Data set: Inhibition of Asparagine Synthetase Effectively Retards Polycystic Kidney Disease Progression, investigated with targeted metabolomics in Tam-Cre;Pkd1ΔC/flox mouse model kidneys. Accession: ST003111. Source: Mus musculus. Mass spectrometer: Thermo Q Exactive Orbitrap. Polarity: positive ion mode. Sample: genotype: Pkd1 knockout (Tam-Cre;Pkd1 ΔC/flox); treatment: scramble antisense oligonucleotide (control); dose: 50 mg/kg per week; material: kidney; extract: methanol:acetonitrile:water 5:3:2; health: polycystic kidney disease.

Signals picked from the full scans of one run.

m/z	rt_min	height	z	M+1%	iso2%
226.951	3.77	1.8e6	-	-	-
74.096	3.77	1.7e6	-	-	-
247.167	3.77	8.0e6	1	13	-
144.982	3.77	6.7e6	1	4	48
85.076	3.77	6.6e6	-	-	-
764.523	3.77	1.8e6	1	46	-
102.128	3.77	1.7e6	1	6	-
830.570	3.77	1.6e6	1	55	-
223.988	3.78	8.6e6	1	5	3
89.507	3.78	4.3e6	-	-	-
782.570	3.79	1.1e7	1	47	12
806.570	3.79	7.6e6	1	46	-
808.586	3.79	3.4e6	1	50	-
760.586	3.79	2.6e6	-	-	-
110.522	3.79	2.6e6	-	-	-
810.602	3.79	2.0e6	1	49	-
110.020	3.79	6.9e7	1	1	48
80.050	3.79	5.6e7	1	4	-
184.986	3.79	4.5e7	1	6	37
98.512	3.79	3.1e7	1	1	51
91.505	3.79	1.1e7	-	-	-
112.518	3.79	4.0e6	-	-	-
143.959	3.79	3.6e6	-	-	-
100.014	3.79	2.6e6	-	-	-
226.012	3.79	2.4e6	1	9	42
188.979	3.79	2.3e6	-	-	-
101.509	3.79	2.0e6	-	-	-
111.020	3.79	2.3e8	1	0	6
112.018	3.79	8.9e7	1	0	4
99.512	3.79	3.9e7	-	-	-
131.534	3.79	2.9e7	-	-	-
111.522	3.79	2.0e7	-	-	-
139.988	3.79	1.7e7	1	5	42
132.531	3.79	1.2e7	-	-	-
207.018	3.79	1.1e7	1	8	41
112.520	3.79	8.3e6	-	-	-
113.964	3.79	7.2e6	-	-	-
94.045	3.79	7.1e6	-	-	-
111.519	3.79	6.0e6	-	-	-
140.996	3.79	4.7e6	-	-	-
156.991	3.79	4.0e6	-	-	-
82.537	3.79	3.0e6	-	-	-
132.035	3.79	2.9e6	-	-	-
115.964	3.79	2.9e6	-	-	-
119.528	3.79	2.3e6	-	-	-
184.002	3.79	2.2e6	-	-	-
758.570	3.79	2.2e6	1	53	-
158.986	3.79	1.8e6	-	-	-
142.991	3.79	1.7e6	1	19	17
80.050	3.80	6.0e7	1	3	-
109.522	3.80	8.6e6	-	-	-
119.014	3.80	5.6e6	-	-	-
130.522	3.80	5.5e6	-	-	-
98.014	3.80	4.3e6	-	-	-
165.991	3.80	4.1e6	1	7	40
89.008	3.80	3.6e6	-	-	-
181.988	3.80	2.7e6	1	12	-
400.764	3.80	2.0e6	2	45	-
102.034	3.80	9.1e6	-	-	-
195.993	3.80	5.8e6	-	-	-
130.533	3.80	5.0e6	-	-	-
81.521	3.80	2.3e6	-	-	-
68.993	3.80	1.7e6	-	-	-
89.507	3.81	5.5e7	-	-	-
418.748	3.81	5.4e6	2	60	-
90.526	3.81	3.5e6	-	-	-
703.575	3.81	3.2e6	1	43	12
734.570	3.81	2.3e6	-	-	-
786.601	3.81	1.9e6	-	-	-
110.020	3.81	1.5e8	-	-	-
141.959	3.81	1.4e7	-	-	-
167.999	3.81	8.8e6	1	4	-
116.524	3.81	6.6e6	-	-	-
126.972	3.81	5.0e6	-	-	-
430.748	3.81	4.2e6	2	50	-
399.764	3.81	3.7e6	2	51	-
149.988	3.81	3.5e6	-	-	-
125.530	3.81	1.8e6	-	-	-
89.507	3.82	6.0e7	-	-	-
205.017	3.82	4.4e6	1	9	-
88.509	3.82	3.7e6	-	-	-
163.991	3.82	2.4e6	-	-	-
343.286	3.82	2.3e6	-	-	-
409.724	3.82	1.9e6	2	38	-
406.748	3.82	1.8e6	2	43	-
77.999	3.82	1.7e6	-	-	-
112.528	3.82	1.7e6	-	-	-
105.016	3.82	1.7e6	-	-	-
98.512	3.82	7.5e7	-	-	-
154.990	3.82	3.0e7	-	-	-
109.023	3.82	9.1e6	-	-	-
544.340	3.82	6.4e6	1	33	6
299.633	3.82	5.5e6	2	29	-
68.993	3.82	1.8e6	-	-	-
89.507	3.83	5.5e7	-	-	-
520.340	3.83	7.6e6	1	29	4
186.981	3.83	5.3e6	-	-	-
99.014	3.83	5.0e6	-	-	-
287.633	3.83	4.9e6	2	29	-
99.512	3.83	1.0e7	-	-	-
